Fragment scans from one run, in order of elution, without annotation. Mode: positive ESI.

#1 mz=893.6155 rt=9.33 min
productMz = 133.0872 h = 5
productMz = 177.1125 h = 3
productMz = 427.2131 h = 5
productMz = 893.6151 h = 100

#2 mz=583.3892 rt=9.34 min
productMz = 176.1309 h = 5
productMz = 583.3905 h = 100

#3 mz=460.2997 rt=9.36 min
productMz = 133.0849 h = 6
productMz = 144.0747 h = 7
productMz = 359.2435 h = 5
productMz = 458.3032 h = 29
productMz = 460.3013 h = 100

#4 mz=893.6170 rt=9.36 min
productMz = 133.0859 h = 5
productMz = 177.1119 h = 3
productMz = 221.1359 h = 2
productMz = 427.2107 h = 2
productMz = 876.6190 h = 2
productMz = 893.6164 h = 100

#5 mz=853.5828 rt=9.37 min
productMz = 853.5832 h = 100
productMz = 853.7009 h = 3

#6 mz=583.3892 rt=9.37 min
productMz = 133.0828 h = 6
productMz = 583.3914 h = 100

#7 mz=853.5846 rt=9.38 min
productMz = 177.1157 h = 2
productMz = 853.5845 h = 100

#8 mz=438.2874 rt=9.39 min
productMz = 438.2864 h = 100

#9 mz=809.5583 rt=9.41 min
productMz = 809.5587 h = 100

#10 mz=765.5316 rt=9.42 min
productMz = 763.1510 h = 4
productMz = 765.5314 h = 100

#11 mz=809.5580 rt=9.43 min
productMz = 133.0848 h = 2
productMz = 809.5583 h = 100

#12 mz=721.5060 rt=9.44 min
productMz = 144.0766 h = 3
productMz = 177.1128 h = 2
productMz = 184.0740 h = 2
productMz = 188.1004 h = 2
productMz = 333.1441 h = 4
productMz = 721.5058 h = 100

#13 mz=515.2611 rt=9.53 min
productMz = 142.9378 h = 10
productMz = 395.3139 h = 5
productMz = 396.3181 h = 1
productMz = 411.3078 h = 1
productMz = 435.3045 h = 4
productMz = 515.2621 h = 100

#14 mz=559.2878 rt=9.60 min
productMz = 142.9366 h = 6
productMz = 439.3404 h = 8
productMz = 440.3411 h = 5
productMz = 479.3221 h = 6
productMz = 501.3743 h = 9
productMz = 559.2885 h = 100

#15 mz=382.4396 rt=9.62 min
productMz = 186.2202 h = 1
productMz = 205.0817 h = 1
productMz = 212.2358 h = 3
productMz = 214.2526 h = 14
productMz = 215.2553 h = 2
productMz = 232.0741 h = 4
productMz = 233.0782 h = 6
productMz = 234.0832 h = 1
productMz = 242.2850 h = 1
productMz = 250.0855 h = 1
productMz = 251.0869 h = 1
productMz = 272.0653 h = 1
productMz = 382.4399 h = 100

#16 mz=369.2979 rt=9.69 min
productMz = 106.0871 h = 4
productMz = 142.9406 h = 3
productMz = 352.3929 h = 14
productMz = 353.3953 h = 5
productMz = 369.2978 h = 100

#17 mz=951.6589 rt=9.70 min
productMz = 603.3096 h = 6
productMz = 951.6598 h = 100

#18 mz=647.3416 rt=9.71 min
productMz = 133.0854 h = 1
productMz = 144.0763 h = 1
productMz = 309.2759 h = 1
productMz = 527.3932 h = 5
productMz = 528.3924 h = 1
productMz = 567.3846 h = 1
productMz = 645.3596 h = 1
productMz = 645.4139 h = 1
productMz = 647.3415 h = 100

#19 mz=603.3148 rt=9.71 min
productMz = 142.9381 h = 3
productMz = 166.0911 h = 2
productMz = 483.3623 h = 7
productMz = 484.3703 h = 4
productMz = 523.3617 h = 3
productMz = 601.3970 h = 2
productMz = 603.3138 h = 100

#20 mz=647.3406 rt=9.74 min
productMz = 527.3881 h = 5
productMz = 528.3918 h = 3
productMz = 612.4142 h = 3
productMz = 645.4246 h = 3
productMz = 647.3411 h = 100

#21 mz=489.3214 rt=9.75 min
productMz = 166.0880 h = 5
productMz = 487.3221 h = 7
productMz = 489.3211 h = 100

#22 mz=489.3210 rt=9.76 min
productMz = 133.0850 h = 5
productMz = 144.0745 h = 7
productMz = 333.1893 h = 6
productMz = 377.2191 h = 10
productMz = 481.2630 h = 6
productMz = 487.3240 h = 10
productMz = 489.3200 h = 100

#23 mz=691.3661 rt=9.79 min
productMz = 133.0846 h = 2
productMz = 144.0782 h = 2
productMz = 571.4120 h = 3
productMz = 691.3666 h = 100

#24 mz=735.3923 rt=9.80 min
productMz = 436.3323 h = 2
productMz = 735.3929 h = 100

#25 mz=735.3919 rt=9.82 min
productMz = 177.1128 h = 3
productMz = 616.4453 h = 2
productMz = 735.3929 h = 100

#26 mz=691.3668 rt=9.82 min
productMz = 133.0882 h = 4
productMz = 144.0757 h = 3
productMz = 177.1113 h = 4
productMz = 254.1447 h = 3
productMz = 571.4201 h = 3
productMz = 691.3669 h = 100

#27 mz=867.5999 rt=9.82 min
productMz = 133.0863 h = 2
productMz = 867.6002 h = 100

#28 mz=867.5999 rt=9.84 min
productMz = 133.0863 h = 2
productMz = 867.6009 h = 100

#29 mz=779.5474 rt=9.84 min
productMz = 133.0870 h = 4
productMz = 184.0737 h = 4
productMz = 779.5480 h = 100

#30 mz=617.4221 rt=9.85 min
productMz = 144.0761 h = 4
productMz = 615.4026 h = 4
productMz = 617.4211 h = 100

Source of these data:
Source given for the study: Homo sapiens
Mass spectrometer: maXis
Material: child mattress dust
Health: no asthma
Title: Mattress Dust
Repository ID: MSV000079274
